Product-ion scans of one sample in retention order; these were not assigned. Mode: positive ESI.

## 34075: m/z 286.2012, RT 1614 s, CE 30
mz: 78.8790 57.3453 77.7399 83.6962 194.5835
intensity: 100 97 92 92 91

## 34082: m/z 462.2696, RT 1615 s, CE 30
mz: 88.1121 59.0602 366.3126 113.0591 249.9231
intensity: 100 40 37 35 34

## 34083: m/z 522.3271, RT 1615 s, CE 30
mz: 99.0440 97.0648 88.1122 357.3128 200.0540 191.8606 115.8445
intensity: 100 94 61 51 50 44 43

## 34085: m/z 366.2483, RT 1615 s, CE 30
mz: 195.9951 158.9128 123.0606 180.1253 278.7561
intensity: 100 96 96 84 83

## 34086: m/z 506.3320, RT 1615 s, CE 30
mz: 88.1121 447.0002 115.4675 95.3118 71.1409
intensity: 100 44 44 42 38

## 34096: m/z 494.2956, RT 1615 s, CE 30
mz: 59.2501 64.5783 85.4137 78.2078 69.2564 109.0653
intensity: 100 96 93 92 92 91

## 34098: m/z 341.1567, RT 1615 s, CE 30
mz: 341.1566 209.0791 148.9597 181.8741 87.0975
intensity: 100 93 57 55 50

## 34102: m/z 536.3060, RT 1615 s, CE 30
mz: 97.0647 99.0439 348.8444 196.1057 295.7777
intensity: 100 96 89 81 77

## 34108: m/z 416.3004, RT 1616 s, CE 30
mz: 102.1282 88.1120 199.0078 51.9454 59.0604
intensity: 100 98 90 83 78

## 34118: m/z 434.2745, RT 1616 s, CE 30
mz: 88.1120 59.0604 74.0962 368.6942 113.0593 91.1112
intensity: 100 62 54 38 34 34

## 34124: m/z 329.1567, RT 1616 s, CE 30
mz: 329.1564 186.9604 280.3511 197.0791 69.9189 257.9482
intensity: 100 87 86 84 81 73

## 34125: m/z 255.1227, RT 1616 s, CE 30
mz: 137.0968 66.1350 145.4063 128.6407 101.2226 111.0441 107.8636 103.5341
intensity: 100 98 91 90 89 86 84 78

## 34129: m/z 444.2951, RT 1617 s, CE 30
mz: 88.1117 59.0605 324.7688 123.0414 125.9989
intensity: 100 82 49 45 44

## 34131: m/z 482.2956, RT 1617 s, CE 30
mz: 97.0648 289.8418 118.8333 367.3489 401.3524 267.8354 191.1820 208.8805
intensity: 100 91 82 81 80 80 78 75

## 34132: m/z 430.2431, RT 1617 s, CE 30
mz: 88.1124 66.2207 59.0602 112.8711 66.4087 67.1363
intensity: 100 42 40 38 34 33

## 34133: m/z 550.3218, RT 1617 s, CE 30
mz: 284.3859 138.8665 70.6323
intensity: 100 96 86

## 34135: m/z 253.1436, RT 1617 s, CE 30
mz: 142.8698 103.4139 71.2933 59.7184 87.3046
intensity: 100 95 92 88 86

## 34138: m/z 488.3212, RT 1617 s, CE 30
mz: 88.1121 201.1278 143.1902 98.9806 324.2302
intensity: 100 40 38 36 35

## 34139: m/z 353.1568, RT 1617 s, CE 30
mz: 240.2346 269.2192 161.1297 297.8275
intensity: 100 89 88 88

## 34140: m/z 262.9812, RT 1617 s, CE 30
mz: 104.9921 132.1379 74.4794 52.7504 54.2396
intensity: 100 39 34 33 33

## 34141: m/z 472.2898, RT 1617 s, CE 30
mz: 88.1117 59.0605 151.8276 372.1094 270.7919 183.0596
intensity: 100 68 56 55 49 47

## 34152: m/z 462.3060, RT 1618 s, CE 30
mz: 88.1120 59.0602 108.0403 294.8334 198.8658
intensity: 100 39 30 29 28

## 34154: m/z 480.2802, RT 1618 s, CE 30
mz: 231.4234 97.0649 74.2845 293.5747 101.0588 177.6787 53.2111 140.4573 115.0753
intensity: 100 95 90 87 85 83 82 82 79

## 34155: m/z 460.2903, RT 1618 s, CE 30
mz: 119.0858 59.0602 161.1786 78.9907
intensity: 100 85 74 70

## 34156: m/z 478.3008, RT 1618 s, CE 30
mz: 88.1120 59.0602 169.0865 189.2303
intensity: 100 90 57 56

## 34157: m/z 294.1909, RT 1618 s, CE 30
mz: 255.4932 69.1598 100.5645 74.1972 270.5889
intensity: 100 98 95 95 91

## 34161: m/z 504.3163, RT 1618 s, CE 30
mz: 88.1119 59.0606 417.1703 67.9765 362.9751 268.0031 53.9457
intensity: 100 41 35 33 32 32 30

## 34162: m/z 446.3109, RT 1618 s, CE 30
mz: 88.1121 102.1278 157.0854 59.0603 160.9937 162.9384
intensity: 100 38 36 31 30 29

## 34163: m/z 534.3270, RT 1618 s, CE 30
mz: 59.0605 340.8961 75.0028 289.3445
intensity: 100 96 94 90

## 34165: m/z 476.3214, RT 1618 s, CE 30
mz: 59.0603 88.1120 97.0645 191.1601 352.8420
intensity: 100 70 43 42 42

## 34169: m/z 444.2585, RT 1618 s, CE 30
mz: 88.1119 73.3514 123.8832 59.6283 231.1512 55.7273 66.6136 80.5186
intensity: 100 54 53 51 50 49 47 47

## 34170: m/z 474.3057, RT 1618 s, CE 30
mz: 59.0604 88.1118 427.4759 89.9117 158.0607
intensity: 100 88 58 58 57

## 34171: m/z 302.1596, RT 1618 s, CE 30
mz: 88.0786 238.4890 59.5031 109.9972 66.1036 61.6151
intensity: 100 94 93 91 86 83

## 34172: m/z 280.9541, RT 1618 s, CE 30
mz: 104.9922 56.5017 68.3002 50.4100 50.8201 69.8773 56.4474 182.5320
intensity: 100 19 18 16 16 15 15 14

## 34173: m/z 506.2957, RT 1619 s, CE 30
mz: 88.1119 97.0648 174.9738 59.0607 87.8934 169.9775 96.9221 303.7529
intensity: 100 58 48 47 44 43 42 40

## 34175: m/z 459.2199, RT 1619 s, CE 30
mz: 59.0601 123.0413 419.1574 392.2260 52.0758 127.0410 126.1257 341.1437 260.7133 68.0926
intensity: 100 81 79 76 73 72 68 66 63 61

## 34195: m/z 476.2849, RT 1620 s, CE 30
mz: 88.1120 59.0602 232.1996 196.9515 300.0611
intensity: 100 77 70 69 61

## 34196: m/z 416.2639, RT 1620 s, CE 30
mz: 88.1119 123.0803 362.1334 99.0442 65.0399 80.0844 60.9682
intensity: 100 47 39 38 35 34 33

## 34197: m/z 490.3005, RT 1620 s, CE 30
mz: 88.1122 59.0604 123.0801 300.7764 81.0592 61.9283 409.9372 85.1158 165.8695
intensity: 100 88 54 48 47 45 43 43 41

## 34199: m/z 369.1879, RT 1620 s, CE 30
mz: 280.0791 292.0515
intensity: 100 100

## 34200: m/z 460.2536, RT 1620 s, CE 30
mz: 88.1121 119.0853 59.0604 374.7817 135.0806 102.1273
intensity: 100 95 71 62 61 58

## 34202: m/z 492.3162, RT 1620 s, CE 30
mz: 59.0603 97.0647 88.1122 174.8892 283.0420 233.9943 144.0186 79.8832 115.0745 279.2484 168.8707
intensity: 100 87 63 52 51 51 48 48 48 45 44

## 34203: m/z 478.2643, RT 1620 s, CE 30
mz: 59.0603 88.1118 347.1397 97.0647 238.8199 367.7650 129.1380 70.9899
intensity: 100 76 61 59 52 51 50 48

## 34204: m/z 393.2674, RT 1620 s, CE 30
mz: 59.0603 88.1120 97.2592 53.1856 63.6605
intensity: 100 69 49 44 40

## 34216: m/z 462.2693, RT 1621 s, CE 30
mz: 88.1125 102.1268 51.3774 272.5878
intensity: 100 76 51 50

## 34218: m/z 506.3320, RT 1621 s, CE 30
mz: 88.1120 97.0644 62.0825 99.0437 498.3907
intensity: 100 43 41 40 38

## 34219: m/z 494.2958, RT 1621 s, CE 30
mz: 97.0648 59.0603 109.0112 440.2650 423.9221 262.2274
intensity: 100 93 68 64 61 60

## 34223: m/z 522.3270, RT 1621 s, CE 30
mz: 97.0645 88.1121 123.0815 102.1272 410.9534
intensity: 100 74 66 59 58

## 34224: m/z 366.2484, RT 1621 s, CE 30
mz: 141.9333 92.6880 64.6633 65.7670 158.9391 118.4187
intensity: 100 99 96 90 87 87

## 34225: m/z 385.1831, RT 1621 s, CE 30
mz: 97.0648 123.0416 255.1202 88.1120 209.8700 337.9229
intensity: 100 98 79 62 58 57

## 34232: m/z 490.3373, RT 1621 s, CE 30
mz: 88.1119 59.0607 105.4463 352.8896 343.5218 91.6136
intensity: 100 41 26 24 23 22

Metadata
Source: Caenorhabditis elegans
Instrument: Thermo Orbitrap ID-X Tribrid
Material: whole worms (day 1 adults)
Method: positive mode lipidomics, C18
Genotype: osm-8(dr170) mutant
Time: day 1 adult
Medium: NGM plates with OP50, 51 mM NaCl
Sample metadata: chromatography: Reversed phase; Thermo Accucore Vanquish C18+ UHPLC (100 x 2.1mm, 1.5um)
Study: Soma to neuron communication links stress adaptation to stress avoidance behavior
